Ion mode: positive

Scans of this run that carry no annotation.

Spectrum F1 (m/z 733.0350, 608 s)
[221.1602, 9]|[241.0806, 8]|[251.1309, 8]|[325.1830, 8]|[571.7239, 9]|[722.5432, 8]|[729.4882, 8]|[730.0598, 8]|[731.1623, 10]|[733.0411, 100].

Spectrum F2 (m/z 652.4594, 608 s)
[366.2652, 9]|[398.1737, 8]|[482.9715, 9]|[550.0082, 10]|[591.9786, 9]|[633.9902, 8]|[649.4587, 9]|[649.6444, 8]|[650.4845, 23]|[652.4630, 100].

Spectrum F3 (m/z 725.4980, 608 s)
[272.1801, 8]|[405.2664, 10]|[495.2669, 14]|[551.3237, 9]|[685.4352, 100]|[686.4422, 44]|[706.1604, 9]|[722.6007, 10]|[723.1750, 10]|[723.4797, 17].

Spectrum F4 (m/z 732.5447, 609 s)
[111.1196, 7]|[206.1374, 8]|[494.3217, 7]|[545.8879, 8]|[610.0757, 7]|[706.4967, 11]|[729.1921, 11]|[730.0544, 9]|[730.8252, 11]|[732.5406, 100].

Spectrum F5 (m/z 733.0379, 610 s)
[99.0781, 16]|[103.0734, 13]|[223.8021, 10]|[487.5940, 7]|[612.9235, 7]|[637.1909, 7]|[730.5597, 10]|[730.6046, 7]|[731.5286, 16]|[733.0433, 100].

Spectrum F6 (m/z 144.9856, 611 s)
[121.9644, 100]|[131.9611, 47].

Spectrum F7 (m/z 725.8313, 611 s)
[233.0737, 12]|[663.4527, 14]|[685.4380, 100]|[686.4373, 33]|[687.4454, 9]|[715.1065, 9]|[723.4608, 10]|[723.4910, 17]|[724.1653, 9]|[725.8303, 63].

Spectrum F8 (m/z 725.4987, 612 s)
[313.2033, 9]|[438.2859, 17]|[467.3136, 16]|[685.4274, 52]|[686.4324, 30]|[722.5256, 9]|[722.8328, 12]|[723.4698, 12]|[723.8562, 16]|[725.4919, 100].

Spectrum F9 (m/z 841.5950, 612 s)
[175.1399, 41]|[215.1443, 33]|[713.4600, 37]|[725.4952, 34]|[837.2574, 37]|[837.5881, 100]|[838.5903, 43]|[839.6046, 53]|[839.9208, 34]|[840.0745, 77].

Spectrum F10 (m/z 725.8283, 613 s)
[175.1333, 7]|[185.1202, 7]|[685.4401, 39]|[686.4429, 27]|[701.5025, 7]|[722.5283, 7]|[723.2979, 9]|[723.5049, 11]|[724.2101, 11]|[725.8302, 100].

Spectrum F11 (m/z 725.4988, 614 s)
[157.1106, 7]|[385.1807, 10]|[622.7666, 8]|[663.4559, 9]|[685.4323, 29]|[686.4424, 18]|[722.5114, 12]|[722.5627, 8]|[723.5043, 9]|[725.4967, 100].

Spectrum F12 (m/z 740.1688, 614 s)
[363.9046, 12]|[399.7688, 14]|[408.8679, 12]|[485.1820, 14]|[522.1805, 11]|[583.8971, 15]|[691.7914, 15]|[692.2582, 16]|[725.8245, 12]|[740.1727, 100].

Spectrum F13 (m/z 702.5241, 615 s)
[175.1321, 13]|[229.1514, 11]|[244.1649, 11]|[492.7729, 11]|[529.5211, 11]|[557.4980, 11]|[698.8107, 12]|[700.0706, 23]|[700.5331, 11]|[702.5261, 100].

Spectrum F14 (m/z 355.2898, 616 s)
[121.0598, 42]|[175.1196, 53]|[197.0719, 53]|[293.1136, 43]|[299.1430, 38]|[319.0880, 38]|[333.1321, 40]|[353.1616, 42]|[353.1927, 60]|[353.3550, 100].

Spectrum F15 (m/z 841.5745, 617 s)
[87.0387, 14]|[305.8765, 14]|[720.4891, 15]|[755.0421, 14]|[835.6828, 14]|[837.9207, 20]|[838.2097, 17]|[838.5591, 18]|[839.9227, 18]|[841.5810, 100].

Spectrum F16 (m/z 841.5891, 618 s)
[265.1492, 13]|[612.9105, 16]|[808.3194, 18]|[837.5670, 14]|[837.5992, 13]|[837.9029, 45]|[838.5671, 20]|[839.5964, 64]|[840.0673, 22]|[841.5873, 100].

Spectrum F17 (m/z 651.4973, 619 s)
[157.9859, 9]|[217.0951, 8]|[267.1370, 8]|[341.2618, 8]|[481.2738, 8]|[611.0457, 10]|[612.0125, 8]|[636.9382, 8]|[649.4380, 20]|[651.4943, 100].

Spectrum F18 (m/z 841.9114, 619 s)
[206.1373, 10]|[309.2820, 12]|[353.8944, 11]|[559.5309, 13]|[774.4700, 12]|[797.5155, 12]|[837.9132, 22]|[839.2343, 13]|[839.5973, 21]|[841.9196, 100].

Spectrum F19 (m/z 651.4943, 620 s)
[117.0891, 8]|[169.0457, 7]|[219.8000, 8]|[220.1588, 10]|[235.1314, 9]|[583.0102, 9]|[587.9891, 8]|[649.4106, 12]|[649.4543, 11]|[651.4911, 100].

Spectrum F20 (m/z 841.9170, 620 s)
[99.0790, 11]|[121.0547, 11]|[365.2131, 12]|[837.8848, 12]|[838.2386, 27]|[838.5691, 12]|[840.1157, 12]|[840.1495, 12]|[840.2623, 12]|[841.9158, 100].

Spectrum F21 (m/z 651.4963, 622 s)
[245.0524, 5]|[291.9869, 6]|[331.2313, 7]|[343.1270, 7]|[391.2910, 4]|[513.0940, 5]|[647.4274, 5]|[648.7634, 6]|[649.3243, 6]|[651.4929, 100].

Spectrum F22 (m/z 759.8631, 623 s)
[322.2174, 16]|[387.2243, 11]|[398.7550, 12]|[735.0925, 12]|[756.5109, 14]|[757.5236, 15]|[757.8644, 16]|[758.1182, 21]|[758.3570, 16]|[759.8544, 100].

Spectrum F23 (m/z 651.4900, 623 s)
[184.9792, 5]|[264.2591, 6]|[388.2487, 5]|[441.2650, 6]|[600.4745, 5]|[635.0295, 5]|[647.8041, 6]|[649.4268, 12]|[649.9334, 5]|[651.4917, 100].

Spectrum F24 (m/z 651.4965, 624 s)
[147.0777, 4]|[312.2497, 3]|[644.5938, 4]|[645.0783, 4]|[648.1609, 5]|[648.5510, 4]|[648.6901, 4]|[648.9574, 7]|[649.4488, 6]|[651.4921, 100].

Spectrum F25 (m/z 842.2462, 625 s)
[101.0963, 7]|[286.2051, 11]|[291.1802, 8]|[503.3181, 11]|[543.3239, 8]|[839.2068, 12]|[839.6084, 11]|[840.3289, 12]|[840.6028, 22]|[842.2486, 100].

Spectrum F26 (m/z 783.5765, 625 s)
[175.1294, 15]|[503.0216, 10]|[559.5142, 10]|[757.1969, 10]|[759.8770, 10]|[780.3342, 19]|[781.0943, 22]|[781.5355, 15]|[782.0257, 23]|[783.5800, 100].

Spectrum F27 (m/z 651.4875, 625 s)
[171.1017, 4]|[217.1007, 5]|[297.2015, 4]|[353.2069, 4]|[369.1129, 4]|[629.2238, 4]|[648.4579, 7]|[649.0049, 4]|[649.5202, 7]|[651.4906, 100].

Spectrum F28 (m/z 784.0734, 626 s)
[189.0525, 21]|[335.2574, 16]|[711.0119, 14]|[764.1970, 16]|[767.5760, 15]|[781.4183, 18]|[781.5099, 15]|[781.5837, 20]|[782.5612, 31]|[784.0723, 100].

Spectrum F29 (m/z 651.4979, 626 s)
[107.9611, 4]|[190.0797, 3]|[243.1485, 4]|[267.1555, 3]|[312.9955, 3]|[485.0131, 3]|[487.1595, 4]|[648.1005, 3]|[648.6749, 5]|[651.4933, 100].

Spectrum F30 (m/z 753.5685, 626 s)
[165.1404, 15]|[306.2097, 14]|[313.1998, 13]|[423.7908, 13]|[695.2341, 14]|[750.4973, 26]|[751.4604, 14]|[751.5268, 15]|[751.5878, 17]|[753.5636, 100].
